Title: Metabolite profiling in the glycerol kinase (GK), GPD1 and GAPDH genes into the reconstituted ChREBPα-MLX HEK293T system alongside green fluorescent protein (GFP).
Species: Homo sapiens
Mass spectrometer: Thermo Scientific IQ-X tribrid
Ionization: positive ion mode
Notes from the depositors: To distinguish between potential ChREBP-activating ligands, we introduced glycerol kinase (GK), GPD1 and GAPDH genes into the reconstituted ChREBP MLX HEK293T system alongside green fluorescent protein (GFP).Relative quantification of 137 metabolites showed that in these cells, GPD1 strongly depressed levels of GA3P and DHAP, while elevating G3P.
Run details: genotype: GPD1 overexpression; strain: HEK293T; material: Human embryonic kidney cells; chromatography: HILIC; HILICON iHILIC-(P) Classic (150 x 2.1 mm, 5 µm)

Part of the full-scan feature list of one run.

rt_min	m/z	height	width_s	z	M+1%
13.01	145.109	9.4e4	14	-	-
13.01	175.131	3.4e4	14	-	-
13.04	175.126	6.5e4	16	-	-
13.12	109.076	3.8e4	318	-	-
13.20	74.097	6.2e5	6	-	-
13.28	74.097	6.2e5	10	-	-
13.31	144.113	5.5e4	13	-	-
13.33	252.164	2.2e5	11	2	27
13.47	123.055	5.3e5	80	-	-
13.47	114.069	3.6e4	7	-	-
13.80	136.062	3.5e5	82	-	-
13.80	146.165	1.2e5	127	-	-
13.82	104.082	5.0e4	28	-	-
13.82	102.066	3.7e4	312	-	-
14.07	218.187	5.7e5	41	1	10
14.07	188.176	1.1e5	46	1	10
14.23	103.087	1.0e5	103	-	-
14.23	94.930	6.4e4	120	-	-
14.31	85.076	1.3e5	117	-	-
14.31	101.071	1.1e5	178	1	4
14.31	119.082	4.2e4	95	-	-
14.34	111.092	4.6e4	175	-	-
14.51	124.087	4.4e5	101	-	-
14.51	176.876	7.4e4	100	-	-
14.51	87.092	5.4e4	88	-	-
14.51	126.103	4.4e4	93	-	-
14.51	75.100	3.4e4	181	-	-
14.59	74.097	6.2e5	12	-	-
14.62	160.902	1.2e5	98	-	-
14.67	128.954	1.9e5	7	-	-
14.70	74.097	5.6e5	8	-	-
14.78	234.078	4.5e4	19	-	-
14.78	250.082	3.7e4	18	-	-
14.86	128.948	9.1e4	10	-	-
14.89	275.914	1.6e5	17	-	-
14.89	782.777	1.3e5	13	1	12
14.89	954.687	1.3e5	11	-	-
14.89	742.758	1.3e5	13	-	-
14.89	236.922	9.4e4	20	-	-
14.89	169.950	9.0e4	22	-	-
